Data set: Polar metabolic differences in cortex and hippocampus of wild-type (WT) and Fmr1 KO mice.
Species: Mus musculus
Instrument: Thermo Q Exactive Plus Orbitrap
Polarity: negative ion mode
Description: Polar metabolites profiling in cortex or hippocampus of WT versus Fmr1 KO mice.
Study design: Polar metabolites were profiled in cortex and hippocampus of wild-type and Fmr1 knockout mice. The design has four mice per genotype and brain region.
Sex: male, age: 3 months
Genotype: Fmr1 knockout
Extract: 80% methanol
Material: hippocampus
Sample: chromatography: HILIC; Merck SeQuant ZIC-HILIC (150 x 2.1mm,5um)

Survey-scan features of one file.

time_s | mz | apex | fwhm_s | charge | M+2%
398 | 190.071 | 1.8e5 | 17 | - | -
398 | 360.088 | 8.5e4 | 13 | - | -
400 | 159.029 | 4.6e5 | 20 | - | -
400 | 130.040 | 2.3e5 | 10 | 1 | -
400 | 273.109 | 1.1e5 | 14 | 1 | -
400 | 202.072 | 9.4e4 | 30 | - | -
400 | 198.078 | 9.0e4 | 17 | - | -
401 | 455.098 | 3.9e5 | 24 | - | -
401 | 131.035 | 2.6e5 | 10 | - | -
401 | 118.040 | 2.4e5 | 12 | - | -
401 | 108.019 | 2.4e5 | 24 | - | -
401 | 157.051 | 2.2e5 | 10 | - | -
401 | 105.045 | 1.8e5 | 12 | - | -
401 | 279.099 | 1.6e5 | 26 | - | -
401 | 308.099 | 1.4e5 | 24 | - | -
401 | 228.993 | 1.3e5 | 41 | - | -
401 | 175.062 | 1.0e5 | 6 | - | -
402 | 189.003 | 2.8e5 | 77 | - | -
402 | 152.022 | 1.7e5 | 17 | - | -
404 | 456.101 | 1.3e5 | 16 | 1 | -
404 | 174.059 | 8.5e4 | 17 | - | -
405 | 152.995 | 6.9e5 | 19 | - | -
405 | 121.051 | 2.5e5 | 22 | - | -
405 | 186.078 | 1.6e5 | 24 | - | -
407 | 85.028 | 4.5e5 | 9 | - | -
407 | 345.023 | 8.2e4 | 16 | - | -
407 | 283.081 | 7.4e4 | 20 | - | -
409 | 372.971 | 2.5e5 | 23 | - | -
410 | 294.993 | 4.6e5 | 23 | 1 | -
410 | 165.076 | 3.7e5 | 19 | 1 | -
410 | 150.041 | 1.6e5 | 19 | - | -
410 | 304.066 | 1.4e5 | 14 | 1 | -
410 | 137.000 | 6.9e4 | 13 | - | -
410 | 115.002 | 6.8e4 | 49 | - | -
411 | 121.028 | 4.0e5 | 13 | - | -
411 | 130.022 | 2.1e5 | 36 | - | -
411 | 89.020 | 1.6e5 | 7 | - | -
411 | 196.074 | 1.4e5 | 43 | - | -
411 | 420.145 | 1.4e5 | 30 | - | -
411 | 365.090 | 1.1e5 | 14 | 1 | -
411 | 265.148 | 6.9e4 | 42 | - | -
411 | 565.176 | 1.3e5 | 13 | - | -
413 | 192.087 | 6.3e5 | 17 | - | -
413 | 293.997 | 1.2e5 | 24 | - | -
413 | 485.141 | 7.4e4 | 13 | - | -
414 | 187.108 | 2.1e5 | 19 | - | -
414 | 172.957 | 1.4e5 | 45 | - | -
415 | 189.076 | 4.1e5 | 22 | - | -
415 | 121.028 | 3.7e5 | 37 | - | -
415 | 152.001 | 2.1e5 | 17 | - | -
415 | 219.098 | 1.2e5 | 30 | - | -
415 | 140.985 | 8.6e4 | 42 | - | -
415 | 347.026 | 8.0e4 | 32 | 1 | -
415 | 89.050 | 6.8e4 | 46 | - | -
417 | 216.087 | 1.9e5 | 16 | - | -
417 | 131.035 | 1.7e5 | 9 | - | -
417 | 433.194 | 1.5e5 | 29 | 1 | -
418 | 168.077 | 3.2e5 | 16 | - | -
418 | 202.048 | 3.1e5 | 20 | - | -
418 | 112.987 | 1.4e5 | 19 | - | -
418 | 300.039 | 1.4e5 | 25 | - | -
418 | 285.073 | 8.9e4 | 12 | - | -
418 | 127.075 | 8.7e4 | 59 | - | -
418 | 443.190 | 8.0e4 | 14 | 1 | -
419 | 225.055 | 3.2e5 | 22 | 1 | -
420 | 99.007 | 3.8e5 | 43 | - | -
420 | 259.130 | 3.6e5 | 22 | 1 | -
420 | 383.123 | 2.8e5 | 10 | 1 | -
420 | 122.975 | 2.6e5 | 59 | - | -
420 | 254.015 | 1.9e5 | 36 | - | -
420 | 204.087 | 1.3e5 | 13 | - | -
420 | 354.032 | 1.3e5 | 13 | 1 | -
420 | 145.061 | 1.3e5 | 26 | - | -
420 | 302.136 | 1.1e5 | 29 | - | -
420 | 272.089 | 9.9e4 | 28 | - | -
420 | 154.946 | 8.2e4 | 42 | - | -
420 | 391.155 | 8.0e4 | 16 | - | -
420 | 236.005 | 8.0e4 | 4 | - | -
420 | 217.119 | 7.1e4 | 14 | - | -
421 | 351.074 | 3.2e5 | 16 | 1 | -
421 | 278.088 | 1.5e5 | 16 | - | -
421 | 404.057 | 1.4e5 | 25 | 2 | -
421 | 216.098 | 1.3e5 | 17 | - | -
421 | 392.168 | 1.3e5 | 23 | 1 | -
421 | 350.078 | 7.5e4 | 13 | - | -
421 | 544.229 | 8.3e4 | 13 | 1 | -
421 | 399.097 | 8.3e4 | 12 | - | -
423 | 107.035 | 7.7e5 | 6 | - | -
423 | 109.039 | 5.2e5 | 6 | - | -
423 | 83.024 | 4.1e5 | 6 | - | -
423 | 145.051 | 3.6e5 | 6 | - | -
423 | 163.039 | 2.4e5 | 17 | - | -
423 | 130.040 | 1.9e5 | 6 | - | -
423 | 302.055 | 1.6e5 | 17 | 1 | -
423 | 131.035 | 1.5e5 | 7 | - | -
423 | 138.022 | 1.4e5 | 14 | - | -
423 | 166.017 | 1.1e5 | 27 | - | -
423 | 187.061 | 8.8e4 | 10 | - | -
424 | 212.023 | 7.1e5 | 16 | 1 | -
424 | 105.018 | 6.0e5 | 17 | - | -
424 | 403.556 | 5.4e5 | 26 | - | -
424 | 265.074 | 2.4e5 | 11 | 1 | -
424 | 354.083 | 2.4e5 | 14 | - | -
424 | 254.698 | 1.5e5 | 29 | 3 | -
424 | 401.157 | 1.4e5 | 15 | 1 | -
424 | 367.118 | 1.1e5 | 24 | 1 | -
424 | 372.094 | 1.1e5 | 14 | 1 | -
424 | 228.099 | 1.0e5 | 17 | - | -
425 | 808.120 | 2.9e5 | 34 | 1 | -
425 | 306.077 | 2.6e5 | 29 | - | -
425 | 311.116 | 1.7e5 | 11 | 1 | -
425 | 349.090 | 1.3e5 | 17 | 1 | -
425 | 196.028 | 1.2e5 | 27 | - | -
425 | 119.049 | 1.2e5 | 17 | - | -
425 | 309.100 | 1.1e5 | 12 | 1 | -
425 | 246.117 | 8.4e4 | 20 | - | -
425 | 154.086 | 8.4e4 | 57 | - | -
425 | 200.023 | 8.3e4 | 17 | - | -
426 | 252.109 | 2.9e5 | 15 | 1 | -
426 | 502.277 | 9.0e4 | 13 | 1 | -
426 | 364.119 | 7.6e4 | 17 | - | -
426 | 242.043 | 7.1e4 | 13 | - | -
427 | 141.066 | 1.2e5 | 20 | - | -
427 | 115.039 | 9.2e4 | 152 | - | -
427 | 422.178 | 9.0e4 | 22 | - | -
427 | 246.110 | 8.2e4 | 21 | - | -
427 | 393.134 | 8.1e4 | 14 | 1 | -
427 | 277.086 | 6.8e4 | 20 | - | -
427 | 339.110 | 7.4e4 | 17 | - | -
428 | 283.068 | 1.9e5 | 17 | - | -
428 | 205.071 | 1.1e5 | 19 | - | -
429 | 348.087 | 8.1e5 | 19 | - | -
430 | 245.114 | 6.2e5 | 24 | - | -
430 | 175.072 | 3.2e5 | 23 | - | -
430 | 189.040 | 2.4e5 | 17 | - | -
430 | 205.082 | 2.2e5 | 19 | - | -
430 | 159.077 | 2.0e5 | 17 | - | -
430 | 244.130 | 1.4e5 | 17 | 1 | -
430 | 396.116 | 9.5e4 | 26 | - | -
431 | 206.030 | 4.3e5 | 26 | - | -
431 | 88.003 | 1.7e5 | 46 | - | -
431 | 190.072 | 8.7e4 | 26 | - | -
431 | 132.065 | 7.5e4 | 29 | - | -
431 | 347.110 | 7.1e4 | 13 | - | -
433 | 222.098 | 7.8e5 | 19 | 1 | -
433 | 295.084 | 5.3e5 | 13 | 1 | -
433 | 215.056 | 1.7e5 | 20 | - | -
433 | 294.088 | 1.5e5 | 12 | - | -
433 | 203.092 | 1.3e5 | 23 | - | -
433 | 378.105 | 2.6e5 | 21 | - | -
433 | 267.073 | 1.3e5 | 3 | - | -
433 | 249.079 | 7.6e4 | 4 | - | -
434 | 160.097 | 1.8e5 | 20 | - | -
434 | 158.118 | 1.3e5 | 21 | - | -
434 | 132.029 | 1.3e5 | 33 | - | -
434 | 167.012 | 9.9e4 | 21 | - | -
434 | 206.103 | 9.5e4 | 19 | - | -
434 | 130.050 | 8.2e4 | 26 | - | -
435 | 75.007 | 4.0e5 | 10 | - | -
435 | 73.028 | 3.5e5 | 23 | - | -
435 | 262.130 | 1.9e5 | 13 | 1 | -
435 | 356.120 | 7.8e4 | 11 | - | -
437 | 144.102 | 2.1e5 | 20 | - | -
437 | 171.077 | 9.5e4 | 21 | - | -
437 | 193.071 | 7.9e4 | 23 | - | -
437 | 74.992 | 7.7e4 | 75 | - | -
437 | 309.046 | 7.3e4 | 14 | - | -
437 | 114.018 | 6.8e4 | 34 | - | -
438 | 327.057 | 6.2e5 | 15 | 1 | -
438 | 134.035 | 1.1e5 | 6 | - | -
438 | 92.024 | 1.1e5 | 9 | - | -
438 | 175.061 | 1.1e5 | 24 | - | -
438 | 165.018 | 7.4e4 | 72 | - | -
439 | 316.097 | 1.1e5 | 19 | - | -
440 | 733.187 | 1.7e5 | 16 | 1 | -
440 | 353.090 | 1.6e5 | 14 | 1 | -
440 | 144.029 | 6.9e4 | 36 | - | -
440 | 305.081 | 4.3e5 | 14 | 1 | -
441 | 173.081 | 3.0e5 | 21 | - | -
443 | 164.038 | 1.7e5 | 19 | - | -
443 | 94.037 | 1.4e5 | 140 | - | -
443 | 78.958 | 1.2e5 | 4 | - | -
444 | 239.003 | 1.6e5 | 17 | - | -
444 | 135.033 | 1.6e5 | 13 | - | -
444 | 293.069 | 1.1e5 | 22 | - | -
444 | 316.981 | 7.0e4 | 15 | - | -
444 | 278.057 | 3.3e5 | 13 | - | -
444 | 572.020 | 6.8e4 | 11 | - | -
446 | 75.007 | 4.8e5 | 10 | - | -
446 | 96.968 | 2.0e5 | 10 | - | -
446 | 135.034 | 1.4e5 | 16 | - | -
446 | 572.117 | 9.9e4 | 13 | - | -
446 | 313.023 | 6.9e4 | 11 | - | -
446 | 438.029 | 1.3e5 | 19 | - | -
447 | 107.035 | 6.6e5 | 9 | - | -
447 | 83.024 | 3.4e5 | 11 | - | -
447 | 182.996 | 3.4e5 | 39 | - | -
447 | 148.051 | 2.1e5 | 14 | - | -
447 | 92.024 | 1.7e5 | 13 | - | -
447 | 122.035 | 1.6e5 | 7 | - | -
